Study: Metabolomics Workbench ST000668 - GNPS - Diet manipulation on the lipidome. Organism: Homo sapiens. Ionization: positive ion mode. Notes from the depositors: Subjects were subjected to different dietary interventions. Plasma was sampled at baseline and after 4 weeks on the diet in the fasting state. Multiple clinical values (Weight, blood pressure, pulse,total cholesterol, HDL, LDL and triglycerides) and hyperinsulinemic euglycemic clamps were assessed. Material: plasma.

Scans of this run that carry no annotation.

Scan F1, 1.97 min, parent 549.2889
59.0626	4
119.0848	5
133.0856	3
177.1111	3
184.0728	4
327.2000	34
509.4040	8
526.4299	100
532.2772	13
549.2939	27

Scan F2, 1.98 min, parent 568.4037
184.0721	26
327.1991	15
490.2363	3
492.3421	5
509.4018	6
510.3531	100
523.3593	2
526.4288	68
531.3601	2
532.2736	29
549.2972	50
549.3694	39
568.4023	11

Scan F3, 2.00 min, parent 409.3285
57.0722	3
133.0874	2
133.1006	3
135.1162	3
147.1187	3
149.0240	3
149.1318	3
151.0950	70
151.1474	2
161.1299	3
163.0724	3
165.0901	4
169.1561	5
175.1465	2
177.0925	3
189.1629	3
212.1992	2
219.2107	2
224.1991	2
240.2321	4
254.2543	3
301.2869	22
319.2136	2
319.2928	74
335.2544	3
336.1284	3
336.2007	2
336.2250	3
336.3250	100
373.3114	3
409.3301	32

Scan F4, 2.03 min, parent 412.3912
59.0619	100
128.1129	2
133.1009	4
147.0808	7
147.1134	6
159.0192	14
335.2774	6
336.2948	19
336.3241	21
353.1877	71
353.2122	3
353.3263	14
377.3177	4
377.3355	3

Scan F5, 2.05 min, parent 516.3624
133.0848	5
177.1108	5
239.1468	3
283.1736	56
457.2883	7
465.3759	19
482.3577	16
482.4011	100
516.3601	22

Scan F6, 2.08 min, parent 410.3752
59.0621	55
133.1037	9
147.1255	8
161.1302	7
169.1583	5
173.1351	9
175.1419	4
177.1633	6
187.1488	7
191.1489	5
201.1609	7
205.1530	5
215.1749	10
221.1797	6
223.1761	9
235.1178	5
235.2260	12
237.1838	4
243.2130	5
247.2105	4
251.1868	4
253.2096	9
265.2190	4
275.2395	6
289.3014	4
299.2706	9
307.3007	11
317.2794	6
321.1998	6
334.3105	9
335.2933	52
352.3167	40
352.3342	17
374.3026	100
375.8598	7
410.3724	14

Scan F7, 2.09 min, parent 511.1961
104.1074	10
105.1106	2
124.9995	4
184.0734	100
185.0761	12
258.1101	2
327.2895	4
455.1353	3
492.3437	13
493.3472	17
511.1976	7

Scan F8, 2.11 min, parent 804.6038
133.0848	5
177.1118	4
221.1377	1
503.3024	6
531.2720	12
570.4597	1
576.3298	16
589.3241	56
591.3560	12
608.3212	9
716.5506	30
787.5742	1
804.6025	100

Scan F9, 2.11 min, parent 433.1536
57.0724	14
117.0626	1
119.0838	4
133.0830	2
133.0993	2
147.0212	8
147.1150	13
165.0316	2
215.1420	17
223.0534	9
226.9853	4
241.0615	7
243.1741	5
244.9988	10
263.0045	2
271.2055	10
271.2229	2
279.1151	24
280.2041	3
281.1345	2
284.1627	3
295.1384	7
297.1304	6
304.6732	2
318.1993	2
320.0638	4
321.0305	19
322.0515	4
326.7128	7
335.1776	22
335.2099	2
336.3758	4
377.0933	40
378.6628	1
416.2369	10
433.1547	100

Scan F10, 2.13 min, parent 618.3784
88.1130	30
119.0862	1
321.0284	1
327.2009	6
377.0901	3
433.1528	3
453.1234	1
489.2152	4
506.2408	1
509.1851	2
509.4033	2
526.4298	19
531.2716	2
560.4683	1
577.4820	1
595.4336	2
595.4810	1
616.3953	1
618.3773	100

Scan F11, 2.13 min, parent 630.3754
526.4289	8
531.2696	3
618.3767	100
618.4767	10
630.3751	12

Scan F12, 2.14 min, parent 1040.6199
510.3545	100
547.3303	2
618.3767	3
760.5773	16
1040.6215	16

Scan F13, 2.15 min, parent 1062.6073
492.3445	3
510.3548	100
532.3361	54
760.5747	4
1040.6158	21
1062.6025	16

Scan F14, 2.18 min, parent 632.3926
101.1070	2
102.1270	28
143.1540	2
147.0203	9
165.0300	8
175.0135	2
241.0633	4
321.0273	38
335.1769	2
377.0897	100
381.0848	3
421.3521	4
433.1524	51
437.1472	5
438.3817	7
443.3326	100
489.2145	53
489.3629	15
493.2142	2
632.3907	73

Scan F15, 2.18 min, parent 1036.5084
119.0849	4
377.0894	5
397.2006	5
411.1793	3
433.1519	3
443.3333	6
489.2141	4
531.2732	100
548.2993	47
632.3915	11
1036.5073	31

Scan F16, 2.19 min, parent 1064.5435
397.1995	6
411.1775	3
531.2725	100
532.3359	5
533.3390	7
534.3431	3
548.2984	33
576.3291	31
632.3901	2
1036.5028	31
1064.5411	3

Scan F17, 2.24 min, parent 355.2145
274.2679	15
295.1884	5
295.2010	15
313.2028	94
330.1527	5
331.2130	100
355.2144	6

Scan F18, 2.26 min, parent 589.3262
59.0630	18
119.0857	2
133.0642	1
263.1276	3
307.1160	1
397.1992	4
411.1801	1
531.2726	28
548.3016	1
569.2282	8
569.4175	1
576.3306	29
589.3262	100

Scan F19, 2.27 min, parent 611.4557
277.2162	2
279.2303	13
280.2368	3
313.2045	7
331.2160	6
403.3539	5
531.2709	17
539.4410	2
551.4332	9
557.4531	7
558.4567	4
569.2283	6
575.4648	18
576.3303	19
576.4693	7
589.3255	100
589.4354	11
593.4739	13
594.4778	7

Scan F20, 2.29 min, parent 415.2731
119.0859	34
135.0770	4
151.0990	7
198.9863	4
295.1696	8
295.1932	18
301.2117	100
313.2065	81
331.2145	63
355.2158	20
373.2235	17
373.2569	18

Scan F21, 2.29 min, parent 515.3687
147.0201	10
165.0319	6
175.0157	3
241.0626	6
265.1743	2
301.2124	7
313.2034	8
321.0286	40
331.2142	11
335.1772	3
355.2527	3
373.2238	2
373.2609	4
377.0910	100
415.2752	2
415.3033	2
433.1533	46
437.1432	5
489.2147	92
493.2104	4
506.2408	16
506.3568	8
515.3659	4

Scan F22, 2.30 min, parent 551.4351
119.0852	5
120.0874	4
146.9808	9
313.2060	5
321.0284	9
331.2161	4
341.3035	13
377.0902	22
433.1507	13
437.1518	3
487.2788	28
489.2165	28
506.2463	4
506.3548	3
515.3687	2
534.2837	8
546.3529	100
546.4153	4
551.4290	3

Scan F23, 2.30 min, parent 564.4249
146.9806	5
313.2064	10
321.0284	11
331.2140	11
341.3049	18
373.2566	4
377.0903	22
381.0918	2
433.1505	14
437.1482	2
487.2764	30
489.2140	36
506.2431	9
506.3641	3
515.3718	4
529.4222	3
534.2838	16
546.3511	100
546.4110	8
547.4385	2
549.2728	2
551.4503	9
564.4308	6

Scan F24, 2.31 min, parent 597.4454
133.0853	3
177.1116	5
327.2009	2
371.2272	34
532.2789	10
546.3522	9
567.4435	4
577.3310	14
577.4813	3
584.4714	100
597.4478	26

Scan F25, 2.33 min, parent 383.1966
119.0840	15
133.0826	5
151.0953	100
333.2959	19
350.3240	8
383.1968	24

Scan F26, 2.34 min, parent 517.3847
149.0228	100
151.0949	45
167.0319	12
191.0704	7
209.0802	10
237.1454	15
239.1590	12
279.1577	7
283.1399	2
301.2096	4
301.2187	3
303.2213	3
321.2377	12
333.2970	24
333.3297	5
350.3249	14
383.1977	87
383.3328	34
391.1594	3
391.2255	7
391.2847	19
391.3133	11
391.3539	18
405.1132	4
461.1870	11
517.3835	93

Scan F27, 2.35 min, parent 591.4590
59.0623	3
184.0728	41
506.3589	7
524.3693	100
591.4547	21

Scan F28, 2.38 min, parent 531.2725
117.0698	2
119.0851	70
133.0643	15
220.1229	4
223.1470	2
235.1475	14
237.1631	3
243.1013	2
263.1268	8
279.1231	1
283.1745	4
307.1171	5
331.1447	14
341.3046	16
397.1994	9
411.1803	8
465.2180	4
465.3755	2
472.2988	3
482.3253	7
482.3593	5
482.4052	8
531.2729	100

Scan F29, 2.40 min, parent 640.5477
133.0858	2
177.1109	3
279.2308	3
327.2014	33
523.4219	7
540.4460	100
559.4708	2
577.4816	4
640.5499	24

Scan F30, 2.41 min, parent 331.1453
150.0226	4
235.1440	24
300.2896	100
300.3164	5
331.1464	11

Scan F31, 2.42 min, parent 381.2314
110.9748	3
220.1224	18
235.1470	17
251.1345	2
283.1807	6
300.2898	34
321.2077	19
331.1407	8
331.2062	7
339.2176	100
357.2297	13

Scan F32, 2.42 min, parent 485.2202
220.1275	7
235.1473	8
300.1281	3
300.2889	18
321.2080	12
331.1408	5
331.2113	4
339.2220	100
341.2498	2
357.2278	7
357.2444	6
358.2185	3
379.2539	2
381.2362	2
381.2699	17
383.2643	4
399.2486	3
401.2626	3
429.1546	8
485.2166	11

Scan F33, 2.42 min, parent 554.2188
184.0817	2
205.1007	3
220.1247	16
235.1469	10
237.1654	3
300.2406	3
300.2895	25
321.0332	9
321.2070	13
323.2417	4
331.1448	8
339.2190	100
340.2206	2
341.2482	11
357.2175	3
357.2322	16
359.2693	10
362.2296	7
365.2844	3
377.0854	4
377.1057	8
379.2581	4
381.2405	8
381.2653	36
382.2751	3
383.3036	3
399.2798	6
401.2753	4
429.1609	4
433.1477	13
441.2836	3
485.2157	5
485.3564	12
485.3773	4
496.3351	4
537.1960	14

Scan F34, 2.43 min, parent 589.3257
59.0624	28
220.1222	2
235.1492	3
300.2874	7
321.0271	4
321.2090	3
331.1454	4
339.2210	27
341.2534	2
357.2307	5
362.2344	2
365.2933	3
377.0899	12
381.2656	22
381.3091	1
383.2640	1
399.2763	4
433.1522	4
441.2824	1
441.3299	3
485.2191	5
485.3657	1
537.1901	13
553.2682	1
554.2574	63
554.4464	1
589.3256	100

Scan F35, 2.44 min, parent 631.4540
277.2151	3
279.2304	24
295.2239	2
327.2277	14
328.2308	8
339.2196	2
381.2664	3
403.3550	6
463.3517	3
537.1968	2
546.3575	4
554.2589	10
557.4545	15
575.4644	29
589.3259	37
589.4275	100
593.4746	27
610.4096	3
610.4662	4
610.4993	7

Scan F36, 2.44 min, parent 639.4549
277.2143	3
279.2311	16
300.2944	2
315.2513	3
327.2249	18
328.2303	7
331.1516	3
359.2149	4
361.2285	4
371.2040	2
381.2649	4
403.3578	8
413.2573	3
487.2777	4
537.1882	3
546.3517	7
554.2571	16
557.4536	15
575.4662	25
589.3270	35
589.4294	100
593.4781	23
610.4047	2
610.4963	9
631.3405	6
631.3673	5
631.4495	73
639.4539	98

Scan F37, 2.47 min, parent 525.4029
104.1078	18
105.1109	5
124.9995	4
184.0732	100
185.0760	23
283.1750	10
342.3091	4
479.3924	4
496.4197	26
501.3761	62
507.3632	41
523.6998	5

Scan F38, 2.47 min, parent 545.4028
184.0728	29
185.0759	7
342.3078	2
501.3738	3
507.3614	12
525.3741	100
545.4026	29

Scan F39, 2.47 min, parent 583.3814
146.9816	4
219.1744	59
341.3034	11
443.2520	2
487.2796	100
525.3741	10
546.3527	94
583.3843	31

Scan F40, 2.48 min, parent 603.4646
219.1735	9
220.1778	4
318.2167	2
321.2066	5
339.2197	24
357.2326	3
371.2250	10
381.2620	2
487.2794	14
525.3749	5
544.4808	2
546.3510	15
559.4641	4
560.4696	5
562.4924	3
577.4811	4
579.4987	4
583.3857	10
584.3897	9
584.4725	38
595.4291	14
595.5023	2
597.4455	100
597.5098	2
603.4632	24
